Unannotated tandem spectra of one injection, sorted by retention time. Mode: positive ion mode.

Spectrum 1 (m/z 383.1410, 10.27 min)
301.1411 100
383.1448 13

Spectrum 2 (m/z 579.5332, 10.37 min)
301.1408 100
579.5319 20

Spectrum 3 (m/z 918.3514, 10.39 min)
612.8847 11
613.8904 70
614.8959 11
918.3495 100

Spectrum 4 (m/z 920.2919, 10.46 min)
612.8870 4
613.8909 53
614.8940 97
615.8964 100
616.9023 9
917.4111 4

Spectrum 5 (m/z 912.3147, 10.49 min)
606.8470 2
607.8541 23
608.8593 25
609.8658 25
610.8730 18
611.8774 13
612.8830 8
613.8888 4
614.8983 1
912.3133 100

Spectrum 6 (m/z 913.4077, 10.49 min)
607.8497 10
608.8587 88
609.8663 100
610.8715 85
611.8780 58
612.8844 37
613.8898 16
614.8914 2

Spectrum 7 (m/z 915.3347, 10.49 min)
609.8664 8
610.8716 54
611.8782 56
612.8843 40
613.8904 18
614.8932 3
912.4071 2
915.3311 100

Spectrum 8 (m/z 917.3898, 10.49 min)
611.8780 24
612.8832 100
613.8897 75
614.8948 16
914.4170 4

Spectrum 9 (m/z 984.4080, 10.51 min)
86.0709 1
88.1120 4
89.1169 1
283.0468 1
916.2597 4
924.2742 1
924.3231 11
925.2921 1
926.2855 2
984.4033 100

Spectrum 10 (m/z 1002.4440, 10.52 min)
102.1268 10
613.8975 3
614.8948 1
917.2339 1
917.2972 5
919.3083 3
920.2900 46
958.3010 2
1002.4446 100

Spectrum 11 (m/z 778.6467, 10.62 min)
221.0484 19
237.0424 11
461.2891 18
473.3286 21
579.5380 9
725.6047 8
743.6077 78
743.6396 36
761.6376 6
778.6531 100

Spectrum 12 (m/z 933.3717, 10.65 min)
612.8741 4
612.8939 5
613.8960 4
628.9019 14
628.9523 2
629.8987 5
629.9429 3
907.7592 3
907.7911 2
933.3741 100

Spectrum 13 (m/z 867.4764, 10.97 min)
579.5336 100
580.5374 96

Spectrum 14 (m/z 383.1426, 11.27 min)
301.1407 100
383.1449 12

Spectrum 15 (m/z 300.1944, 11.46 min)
88.1121 11
130.9367 8
180.9767 8
186.9986 9
188.0038 8
197.9499 16
239.9977 32
265.2198 9
283.1750 100
283.2625 14

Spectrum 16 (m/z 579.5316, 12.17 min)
301.1414 100
579.5353 12

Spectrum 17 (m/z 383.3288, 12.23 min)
301.1408 100
383.3299 55

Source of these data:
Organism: Mus musculus
Sample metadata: strain: C57BL/6; material: lipid standards; run type: standard
Project: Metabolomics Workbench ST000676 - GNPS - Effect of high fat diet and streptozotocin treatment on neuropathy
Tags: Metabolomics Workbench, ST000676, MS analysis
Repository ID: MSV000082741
